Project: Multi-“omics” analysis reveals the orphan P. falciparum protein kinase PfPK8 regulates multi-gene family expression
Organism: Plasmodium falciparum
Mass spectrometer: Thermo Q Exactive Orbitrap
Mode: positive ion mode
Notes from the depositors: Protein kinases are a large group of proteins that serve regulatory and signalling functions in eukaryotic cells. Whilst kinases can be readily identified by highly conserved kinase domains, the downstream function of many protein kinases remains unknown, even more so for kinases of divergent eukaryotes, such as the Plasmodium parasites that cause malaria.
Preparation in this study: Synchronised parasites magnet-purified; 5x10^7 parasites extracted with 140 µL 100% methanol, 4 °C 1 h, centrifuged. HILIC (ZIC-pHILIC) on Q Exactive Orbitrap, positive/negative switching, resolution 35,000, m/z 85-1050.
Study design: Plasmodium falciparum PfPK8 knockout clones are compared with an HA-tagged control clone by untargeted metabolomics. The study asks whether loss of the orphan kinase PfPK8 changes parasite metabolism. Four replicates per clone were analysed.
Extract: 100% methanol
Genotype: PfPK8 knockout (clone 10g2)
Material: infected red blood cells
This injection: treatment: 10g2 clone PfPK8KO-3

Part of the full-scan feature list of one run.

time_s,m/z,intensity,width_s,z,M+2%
217,85.173,2.1e6,7,-,-
218,816.573,5.7e6,13,1,25
218,601.517,5.3e6,15,1,-
218,775.547,3.3e6,15,1,-
218,840.573,2.9e6,16,1,-
218,842.589,2.4e6,14,1,-
219,766.559,3.5e7,15,1,12
219,792.574,3.1e7,16,1,28
219,790.558,2.8e7,16,1,-
219,764.543,2.1e7,14,1,-
219,788.543,2.0e7,18,1,-
219,762.528,1.2e7,16,1,-
219,577.517,1.1e7,17,-,-
219,814.558,1.0e7,16,1,-
219,603.533,7.9e6,17,1,-
219,575.502,5.3e6,15,1,-
219,749.532,4.7e6,15,1,16
219,599.501,3.0e6,12,1,-
219,778.560,2.7e6,15,1,-
219,747.516,2.7e6,12,1,-
219,780.575,2.5e6,17,1,-
219,573.486,2.4e6,14,1,-
219,773.532,2.4e6,13,1,-
219,738.528,2.3e6,14,1,-
219,752.543,2.0e6,15,1,6
219,88.064,1.8e6,13,-,-
219,87.840,1.6e6,15,-,-
219,625.517,1.6e6,12,1,-
221,578.521,4.5e6,18,-,-
223,786.527,8.2e6,18,1,-
223,836.542,3.6e6,14,1,-
223,838.557,3.5e6,17,1,-
224,810.527,4.0e6,16,1,-
224,784.512,2.1e6,15,-,-
226,812.543,9.7e6,17,1,-
226,760.512,1.6e6,12,1,-
227,605.547,2.7e6,22,-,-
228,598.540,2.2e6,12,-,-
229,626.220,3.3e6,12,-,-
229,700.242,2.7e6,13,1,-
229,774.261,2.5e6,9,1,58
229,627.221,2.3e6,11,-,-
229,848.277,1.5e6,11,-,-
229,878.575,1.5e6,15,1,-
230,686.183,2.0e7,12,1,49
230,610.184,1.9e7,14,1,-
230,612.161,1.8e7,12,1,43
230,684.203,1.6e7,13,1,-
230,760.203,1.6e7,13,1,52
230,834.222,1.1e7,13,1,68
230,908.242,7.3e6,15,1,75
230,632.525,5.8e6,12,1,-
230,658.540,5.2e6,11,1,-
230,982.263,4.5e6,16,1,78
230,584.525,3.5e6,13,1,-
230,698.498,2.3e6,12,1,-
230,1058.279,2.2e6,19,-,-
230,684.555,2.1e6,10,1,-
230,624.556,2.1e6,12,1,-
230,880.590,2.1e6,16,1,-
230,702.228,1.8e6,12,1,-
231,612.556,3.0e7,13,1,10
231,638.571,2.6e7,13,1,-
231,636.555,2.3e7,11,1,-
231,634.540,1.9e7,12,1,-
231,536.165,1.6e7,13,1,-
231,610.540,1.5e7,13,1,-
231,640.586,1.3e7,13,-,-
231,660.556,1.2e7,10,1,-
231,758.222,8.7e6,16,-,-
231,759.223,6.9e6,13,-,-
231,608.524,6.8e6,11,1,-
231,662.570,5.7e6,11,1,-
231,539.142,4.7e6,14,-,-
231,686.571,4.0e6,12,1,-
231,552.197,3.3e6,13,-,-
231,339.288,3.2e6,14,-,-
231,688.586,3.1e6,9,1,20
231,670.467,2.6e6,11,1,-
231,882.605,2.3e6,16,1,-
231,223.064,1.8e6,35,-,-
231,626.175,1.6e6,11,1,17
232,540.141,3.3e6,15,1,18
232,626.572,3.0e6,13,1,-
232,664.585,1.7e6,12,1,-
233,641.590,4.8e6,14,1,-
233,1056.283,3.0e6,16,1,-
233,553.198,1.8e6,11,-,-
233,586.540,1.7e6,13,1,-
233,1130.303,1.7e6,24,1,90
234,538.144,7.7e6,13,-,-
234,832.240,4.6e6,16,1,-
234,906.259,3.0e6,18,-,-
234,907.260,3.0e6,15,-,-
234,980.277,2.6e6,17,1,-
234,313.273,2.2e6,15,-,-
234,1054.295,1.8e6,16,1,-
234,1059.277,1.6e6,14,-,-
234,465.126,1.6e6,9,-,-
236,464.126,2.7e6,15,-,-
236,832.584,2.1e6,13,1,-
236,89.842,1.8e6,12,-,-
237,811.603,7.1e6,31,-,-
237,807.571,4.8e6,17,-,-
239,834.600,6.5e6,22,1,-
240,808.584,3.2e7,21,1,-
240,836.615,8.4e6,29,-,-
240,794.567,3.8e6,19,1,-
240,813.617,2.3e6,34,-,-
241,784.584,4.9e7,29,1,-
241,759.572,4.5e7,41,-,-
241,782.569,4.0e7,23,1,-
241,756.553,3.8e7,26,1,-
241,810.599,1.8e7,28,-,-
241,780.553,1.6e7,20,1,-
241,806.569,1.0e7,18,-,-
241,766.537,4.9e6,21,-,-
241,796.583,2.5e6,22,-,-
241,771.572,2.3e6,22,-,-
241,738.507,1.9e6,21,1,-
242,772.584,7.6e6,103,-,-
243,742.535,6.1e6,42,1,-
243,86.952,2.4e6,22,-,-
243,812.613,5.6e6,112,-,-
243,760.732,3.3e6,8,1,-
243,87.175,2.9e6,19,-,-
243,767.540,2.1e6,16,-,-
243,792.556,2.1e6,6,1,-
243,741.526,2.0e6,22,-,-
243,89.842,1.7e6,13,-,-
243,755.541,1.6e6,15,-,-
244,758.569,9.5e7,45,-,-
244,730.535,9.8e6,22,1,-
244,744.550,9.3e6,45,-,-
244,770.567,4.7e6,28,-,-
244,837.619,3.8e6,34,1,-
244,773.587,3.4e6,35,-,-
244,729.525,2.4e6,13,-,-
246,714.506,4.9e6,29,1,-
246,754.536,2.8e6,24,-,-
247,732.553,4.8e7,38,1,-
247,745.553,4.3e6,42,-,-
248,760.584,2.9e8,122,1,16
248,786.600,6.3e7,126,1,-
248,746.568,2.9e7,131,1,-
248,774.600,1.9e7,137,-,-
248,704.522,4.3e6,26,1,-
248,87.399,4.0e6,23,-,-
248,740.521,3.9e6,39,-,-
248,728.521,3.9e6,21,-,-
248,721.556,3.3e6,113,1,-
248,87.735,2.4e6,96,-,-
248,717.524,2.1e6,44,-,-
248,87.511,2.0e6,26,-,-
249,706.538,1.0e7,36,1,14
249,769.556,1.7e6,32,-,-
251,716.520,5.3e6,97,-,-
251,87.623,4.7e6,10,-,-
252,433.241,3.1e6,41,-,-
252,416.214,1.5e6,15,-,-
253,720.551,7.3e6,122,-,-
254,415.211,4.6e6,57,-,-
255,695.550,1.9e6,18,-,-
255,646.521,1.8e6,8,-,-
256,651.635,2.1e6,10,-,-
257,432.238,1.1e7,52,-,-
257,661.083,3.3e6,12,-,-
257,666.309,2.8e6,9,-,-
257,656.191,2.7e6,5,3,-
258,734.569,5.7e7,141,1,11
258,658.416,3.3e6,23,-,-
258,627.997,1.8e6,9,-,-
258,641.515,1.8e6,5,-,-
258,676.126,1.7e6,5,-,-
259,640.907,3.4e6,8,-,-
259,658.515,3.3e6,16,-,-
259,658.616,2.9e6,18,-,-
259,651.411,2.5e6,22,-,-
259,641.105,2.3e6,4,-,-
259,665.866,2.2e6,12,3,-
259,618.892,2.0e6,17,-,-
259,689.334,1.9e6,19,-,-
259,87.176,1.7e6,33,-,-
259,631.900,1.7e6,7,-,-
259,700.331,1.7e6,12,3,-
260,87.623,4.6e6,12,-,-
260,666.086,3.8e6,6,-,-
260,661.196,3.5e6,12,-,-
260,661.307,3.4e6,7,-,-
260,695.439,2.5e6,9,-,-
260,654.313,2.3e6,16,-,-
260,705.113,2.0e6,5,-,-
260,661.419,1.9e6,23,-,-
260,656.081,1.8e6,11,-,-
260,714.895,1.7e6,5,-,-
260,667.621,1.5e6,16,-,-
261,680.652,3.4e6,5,-,-
261,627.799,3.3e6,10,-,-
261,656.306,3.1e6,6,-,-
261,653.913,3.0e6,7,2,-
261,667.220,2.5e6,18,-,-
261,685.654,2.4e6,10,-,-
261,695.327,2.4e6,6,3,-
261,636.903,2.1e6,6,-,-
261,693.637,1.9e6,6,-,-
261,626.953,1.9e6,12,-,-
261,769.354,1.9e6,6,-,-
261,649.510,1.8e6,9,-,-
261,646.297,1.5e6,18,-,-
262,645.408,3.6e6,8,1,-
262,649.810,3.6e6,19,-,-
262,645.308,3.6e6,16,-,-
262,632.199,3.2e6,17,-,-
262,641.004,3.1e6,15,-,-
262,680.873,2.9e6,10,-,-
262,636.302,2.2e6,7,2,-
262,632.000,2.1e6,8,2,-
262,670.867,2.1e6,17,-,-
262,641.406,1.9e6,10,3,-
262,719.898,1.9e6,15,-,-
262,675.647,1.7e6,8,-,-
262,652.323,1.6e6,6,-,-
262,636.742,1.5e6,7,-,-
262,620.393,1.5e6,11,-,-
262,671.525,1.5e6,12,2,-
263,646.520,3.0e6,7,-,-
263,680.430,2.5e6,12,3,-
263,705.332,2.4e6,4,-,-
263,690.436,2.3e6,10,-,-
263,685.877,1.9e6,18,-,-
263,675.544,1.9e6,13,3,-
263,749.473,1.6e6,8,-,-
263,662.818,4.4e6,9,-,-
263,654.214,3.7e6,7,-,-
263,663.019,3.4e6,12,-,-
263,671.722,3.4e6,5,-,-
263,676.324,3.2e6,10,-,-
263,649.610,3.1e6,13,-,-
263,87.399,3.0e6,7,-,-
263,671.924,2.7e6,7,-,-
263,671.624,2.5e6,9,-,-
263,631.845,2.4e6,4,-,-
263,665.975,2.3e6,16,-,-
263,676.131,2.3e6,7,-,-
263,667.521,2.3e6,6,-,-
263,689.435,2.2e6,18,-,-
263,623.395,2.2e6,12,-,-
263,623.496,1.8e6,7,-,-
264,654.114,3.5e6,5,-,-
264,663.118,2.8e6,10,-,-
264,715.117,2.8e6,8,-,-
264,705.222,2.4e6,15,-,-
264,671.201,2.4e6,20,-,-
264,720.008,2.3e6,11,-,-
264,627.698,2.2e6,16,-,-
264,690.656,2.1e6,11,-,-
264,652.412,1.9e6,11,-,-
264,626.842,1.7e6,8,-,-
264,648.409,1.7e6,18,-,-
264,711.346,1.6e6,7,-,-
265,684.931,3.0e6,15,-,-
265,667.321,2.9e6,24,-,-
265,685.542,2.8e6,9,-,-
265,710.114,2.3e6,19,3,-
265,658.816,2.2e6,18,-,-
265,680.930,2.0e6,15,-,-
265,685.031,2.0e6,11,-,-
265,670.757,1.9e6,15,3,-
265,760.469,1.9e6,11,-,-
265,705.583,1.6e6,35,-,-
265,710.003,1.5e6,13,-,-
266,636.404,4.8e6,5,-,-
266,662.919,4.4e6,7,-,-
266,676.228,3.1e6,12,-,-
266,676.427,2.7e6,6,-,-
266,649.910,2.4e6,12,-,-
266,627.897,2.1e6,7,-,-
266,667.121,2.1e6,22,-,-
266,665.752,1.9e6,6,-,-
266,693.736,1.9e6,7,-,-
266,623.296,1.8e6,17,-,-
266,632.581,1.7e6,7,-,-
266,650.011,1.5e6,12,-,-
266,624.397,1.5e6,12,-,-
267,636.505,4.6e6,17,-,-
267,646.631,2.7e6,12,-,-
267,690.551,2.6e6,17,-,-
267,632.401,2.3e6,18,-,-
267,658.918,2.1e6,10,-,-
267,627.997,2.0e6,7,-,-
267,651.523,2.0e6,13,-,-
267,645.109,1.6e6,14,-,-
267,631.902,1.6e6,4,-,-
268,703.574,8.6e6,78,-,-
268,654.014,3.6e6,7,-,-
268,656.306,2.9e6,12,-,-
268,632.304,2.8e6,21,-,-
268,671.823,2.7e6,11,-,-
268,667.420,2.4e6,16,-,-
268,676.331,2.3e6,8,-,-
268,698.239,2.0e6,7,-,-
268,676.028,1.8e6,17,-,-
268,664.419,1.8e6,19,-,-
268,648.320,1.8e6,9,-,-
268,666.422,1.7e6,9,-,-
269,658.716,3.3e6,15,-,-
269,632.099,2.1e6,6,-,-
269,700.219,2.0e6,18,3,-
269,636.308,1.7e6,6,-,-
269,685.988,1.7e6,5,-,-
269,719.783,1.6e6,10,3,-
269,760.769,1.6e6,8,-,-
269,739.576,1.5e6,11,-,-
269,675.427,1.5e6,4,3,-
270,649.712,4.0e6,12,-,-
270,627.598,2.5e6,12,-,-
270,623.194,2.2e6,9,-,-
270,680.649,1.9e6,5,-,-
270,715.005,1.7e6,13,-,-
270,641.206,1.6e6,18,-,-
271,662.717,3.4e6,5,2,-
271,645.207,3.4e6,5,-,-
271,671.923,3.1e6,9,-,-
271,87.400,2.9e6,19,-,-
271,645.509,2.6e6,7,-,-
271,644.409,2.6e6,5,-,-
271,670.979,2.5e6,20,-,-
271,641.631,1.9e6,8,-,-
271,636.704,1.8e6,7,-,-
271,739.461,1.7e6,15,-,-
272,632.001,2.7e6,9,-,-
272,680.332,1.8e6,7,-,-
272,690.770,1.7e6,10,-,-
272,650.115,1.5e6,8,-,-
273,676.091,1.9e6,12,-,-
273,685.433,1.7e6,14,3,-
273,640.705,1.6e6,20,-,-
274,704.578,3.7e6,63,-,-
274,628.214,2.0e6,18,-,-
274,700.445,2.0e6,5,-,-
274,651.300,1.8e6,11,-,-
274,697.940,1.7e6,8,-,-
275,640.803,2.8e6,6,2,-
275,645.610,1.7e6,5,-,-
275,228.195,1.5e6,26,-,-
276,644.224,1.5e6,10,-,-
277,656.414,4.4e6,5,-,-
277,632.200,1.9e6,8,-,-
277,646.521,1.8e6,13,-,-
277,685.131,1.7e6,7,-,-
277,760.730,2.3e6,12,1,-
277,632.402,1.9e6,7,-,-
277,620.396,1.6e6,3,-,-
278,661.196,2.7e6,4,-,-
278,693.839,1.6e6,8,-,-
279,636.307,1.9e6,9,-,-
280,387.249,2.6e6,14,-,-
281,522.355,2.2e6,15,1,-
281,524.371,2.0e6,15,1,-
281,244.190,1.5e6,6,-,-
282,660.236,1.6e6,7,-,-
283,480.345,2.0e6,11,1,-
284,680.429,2.0e6,5,-,-
284,760.469,1.6e6,8,-,-
285,466.329,2.0e6,11,-,-
285,632.000,1.9e6,6,-,-
286,496.340,3.8e6,12,1,-
288,482.360,2.0e6,6,-,-
288,526.373,1.5e6,5,-,-
289,373.233,4.5e7,5,1,3
289,679.511,3.6e7,6,1,9
289,372.249,7.5e6,5,-,-
289,453.845,4.9e6,6,-,-
289,696.538,4.8e6,6,1,-
289,636.335,4.0e6,6,1,-
289,599.400,2.6e6,5,1,-
289,485.333,2.0e6,5,-,-
289,299.221,1.7e6,6,-,-
289,358.233,1.6e6,7,-,-
289,340.259,7.7e7,6,2,-
289,453.343,5.2e7,7,1,4
289,476.250,1.5e7,5,1,3
289,530.282,1.2e7,5,1,-
289,470.370,7.7e6,7,1,-
289,227.175,5.5e6,20,-,-
289,413.288,2.6e6,6,2,-
289,300.203,2.1e6,6,-,-
289,393.223,2.0e6,6,-,-
289,299.711,1.8e6,5,-,-
289,442.266,1.6e6,5,-,-
290,371.265,4.4e6,8,-,-
290,243.170,2.3e6,5,-,-
290,549.749,1.9e6,5,2,-
290,276.728,1.7e6,8,2,-
291,748.582,8.5e6,163,1,-
291,87.400,3.1e6,6,-,-
291,190.144,1.8e6,117,-,-
291,87.176,1.5e6,39,-,-
292,760.730,2.9e6,60,-,-
292,611.543,1.7e6,22,-,-
